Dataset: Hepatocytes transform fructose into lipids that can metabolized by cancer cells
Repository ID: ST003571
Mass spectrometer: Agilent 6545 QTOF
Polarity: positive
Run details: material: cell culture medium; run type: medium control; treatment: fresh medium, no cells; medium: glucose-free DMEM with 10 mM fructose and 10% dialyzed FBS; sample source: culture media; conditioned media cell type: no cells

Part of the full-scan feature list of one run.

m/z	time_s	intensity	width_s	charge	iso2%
432.3	86	4.1e3	7	1	-
476.3	86	2.7e3	7	1	-
227.0	86	2.2e3	4	-	-
371.2	86	2.0e3	5	1	-
312.0	86	2.0e3	3	-	-
274.1	86	1.8e3	6	-	-
397.1	86	9.2e2	3	-	-
346.0	86	7.0e2	3	-	-
220.1	86	6.5e2	5	-	-
431.1	86	6.4e2	2	-	-
305.2	86	1.4e4	4	1	2
388.3	86	5.2e3	7	1	-
344.2	86	4.7e3	6	-	-
210.0	86	4.0e3	3	-	-
167.1	86	2.3e3	8	-	-
200.0	86	2.2e3	5	-	-
384.8	86	1.6e3	3	-	-
230.1	86	1.1e3	6	-	-
291.1	86	1.1e3	6	-	-
335.2	86	1.1e3	6	-	-
415.3	86	9.3e2	7	1	-
385.3	86	6.7e2	4	-	-
316.2	87	1.3e4	3	1	-
261.1	87	1.3e4	3	1	18
327.2	87	4.9e3	5	1	12
217.1	87	1.1e4	2	1	-
283.2	87	7.5e3	4	1	8
239.1	87	4.1e3	4	1	-
300.2	87	1.9e3	4	1	-
245.1	87	1.4e3	3	-	-
173.1	87	1.4e3	3	-	-
249.1	87	1.4e3	3	-	-
321.1	87	1.2e3	4	-	-
177.1	87	9.2e2	6	-	-
155.1	87	8.7e2	4	-	-
287.1	87	6.8e2	2	-	-
152.1	88	3.0e4	3	1	-
170.1	88	1.6e4	3	1	4
195.1	88	1.8e3	3	-	-
365.2	88	1.1e3	4	-	-
277.1	88	1.0e3	3	-	-
190.1	88	9.9e2	3	-	-
345.2	88	8.2e2	7	-	-
409.2	88	8.0e2	4	-	-
181.1	88	7.0e2	14	-	-
236.2	88	6.6e2	14	-	-
297.2	89	7.6e2	3	-	-
264.9	90	8.5e2	8	-	-
242.9	91	9.3e2	20	-	-
599.4	92	8.1e3	4	1	7
513.4	93	8.2e2	5	-	-
156.1	93	7.6e3	5	1	-
882.6	93	1.7e3	4	1	-
441.8	94	3.9e3	4	1	-
442.3	94	2.2e3	4	-	-
351.2	94	1.5e3	3	-	-
526.4	94	5.1e3	4	1	-
526.9	94	3.3e3	4	1	-
165.1	94	2.1e3	6	-	-
215.1	95	1.5e3	5	-	-
166.1	95	1.3e3	7	-	-
405.1	95	6.6e2	5	-	-
440.9	96	9.6e2	17	-	-
192.2	96	7.9e2	7	-	-
237.1	96	6.9e2	6	-	-
389.1	96	6.7e2	6	-	-
264.2	96	6.5e2	7	-	-
197.1	96	6.5e2	5	-	-
309.1	97	9.8e2	4	-	-
206.2	97	8.9e2	5	-	-
220.1	97	7.2e2	7	-	-
367.1	97	4.6e4	5	1	5
335.1	97	6.4e3	5	1	6
160.0	97	4.4e3	5	1	-
430.2	97	2.7e3	7	1	-
217.1	97	1.2e3	6	-	-
208.1	97	7.7e2	5	-	-
243.2	97	7.1e2	4	-	-
454.2	97	6.9e2	6	-	-
167.2	98	6.9e2	7	-	-
273.2	100	1.3e3	8	-	-
792.8	100	8.0e2	36	-	-
211.1	101	7.0e2	8	-	-
192.1	102	3.0e3	8	-	-
309.2	103	2.4e3	7	1	-
278.2	103	1.6e3	8	1	-
220.1	103	9.3e2	4	-	-
226.2	104	2.9e3	2	-	-
331.2	104	2.4e3	5	1	-
334.3	104	8.7e2	6	-	-
198.2	105	6.4e2	12	-	-
226.2	105	3.0e3	3	1	-
230.2	105	6.6e2	4	-	-
266.2	106	1.1e3	5	-	-
225.1	106	7.6e2	10	-	-
184.2	106	7.8e2	6	-	-
748.8	107	1.0e3	17	-	-
384.3	108	2.6e3	6	1	-
367.3	109	2.2e3	6	-	-
389.3	109	2.2e3	5	1	-
583.4	110	2.2e3	7	1	-
171.1	110	1.9e3	4	-	-
278.2	110	7.9e2	8	-	-
583.9	111	1.4e3	8	-	-
239.2	113	8.1e2	5	-	-
193.1	113	6.5e2	11	-	-
228.2	114	1.2e3	8	-	-
200.2	114	9.2e2	3	-	-
713.4	114	7.9e2	5	1	-
248.2	115	9.4e2	7	-	-
368.3	115	8.4e2	9	-	-
373.2	115	8.2e2	4	-	-
398.3	115	6.6e2	5	-	-
442.3	115	3.3e3	7	1	-
351.2	115	6.7e2	6	-	-
488.3	116	1.5e4	2	1	6
425.3	116	8.0e2	7	-	-
460.3	117	4.7e3	3	1	-
163.1	117	7.3e2	7	-	-
387.2	117	8.0e5	3	1	3
431.2	117	2.7e4	8	1	-
426.1	117	2.3e3	7	1	-
446.3	117	1.4e3	9	1	-
159.1	117	9.0e2	7	-	-
409.2	118	1.7e4	7	-	-
203.1	118	7.6e2	7	-	-
267.1	118	8.3e4	7	1	2
281.1	118	1.2e4	7	1	4
249.1	118	3.4e3	7	-	-
370.2	118	2.3e3	8	-	-
795.3	118	2.2e3	5	1	-
265.1	118	1.6e3	7	-	-
811.3	118	1.2e3	5	1	-
404.2	119	1.3e5	7	1	3
474.3	119	1.1e5	8	1	4
488.3	119	1.6e4	6	1	-
790.4	119	1.3e4	6	1	11
425.1	119	1.1e4	7	-	-
263.1	119	2.0e3	7	1	-
503.3	119	1.6e3	6	1	-
505.3	119	6.6e2	7	-	-
410.2	119	4.0e3	8	1	-
369.2	120	9.4e3	7	-	-
433.2	120	1.0e3	8	-	-
460.3	121	4.1e3	3	-	-
535.3	121	7.0e2	9	-	-
513.3	121	8.1e2	9	-	-
456.3	122	6.4e2	8	-	-
426.3	123	1.5e3	6	1	-
500.4	124	2.5e3	7	1	-
309.1	124	6.7e2	7	-	-
748.8	124	1.3e3	26	-	-
491.3	124	7.9e2	10	-	-
199.0	125	4.7e3	561	-	-
159.0	128	3.7e3	277	-	-
832.5	128	1.2e3	9	-	-
876.5	128	8.1e2	10	1	-
789.5	128	6.4e2	9	-	-
274.3	128	1.9e3	6	-	-
528.9	128	8.8e2	162	-	-
788.5	129	1.4e3	9	-	-
744.5	131	1.5e3	9	-	-
700.4	132	1.6e3	8	-	-
244.3	133	1.2e3	8	-	-
745.5	133	7.1e2	9	-	-
484.3	134	1.2e3	8	1	-
172.2	134	6.3e3	5	1	-
701.4	134	6.8e2	8	-	-
558.4	135	1.6e3	8	-	-
656.4	136	1.4e3	9	-	-
568.3	136	9.2e2	7	-	-
343.3	137	2.1e3	6	1	-
612.4	137	1.2e3	8	1	-
240.2	137	1.1e3	6	-	-
748.8	140	1.3e3	8	-	-
272.3	141	9.8e2	7	-	-
704.9	141	6.4e2	147	-	-
226.3	142	3.0e3	7	1	-
409.2	143	8.6e2	7	-	-
267.1	143	1.5e3	8	1	-
320.3	146	1.8e3	7	-	-
616.5	147	1.1e3	11	1	-
1122.7	147	8.4e2	227	-	-
379.2	147	7.3e2	8	-	-
474.3	147	2.4e3	7	1	-
237.1	147	2.3e3	7	-	-
542.4	147	8.4e2	9	-	-
387.2	148	3.5e3	7	1	-
488.3	148	1.7e3	7	-	-
321.3	148	6.4e2	4	-	-
431.2	148	7.4e2	4	-	-
313.2	148	7.1e2	11	-	-
456.3	149	8.2e2	7	1	-
369.2	149	6.6e2	8	-	-
177.0	150	9.3e3	324	-	-
748.8	153	1.3e3	14	-	-
473.4	154	7.1e2	9	-	-
186.2	154	8.6e2	5	-	-
487.4	155	1.2e3	9	1	-
231.2	158	6.9e2	4	-	-
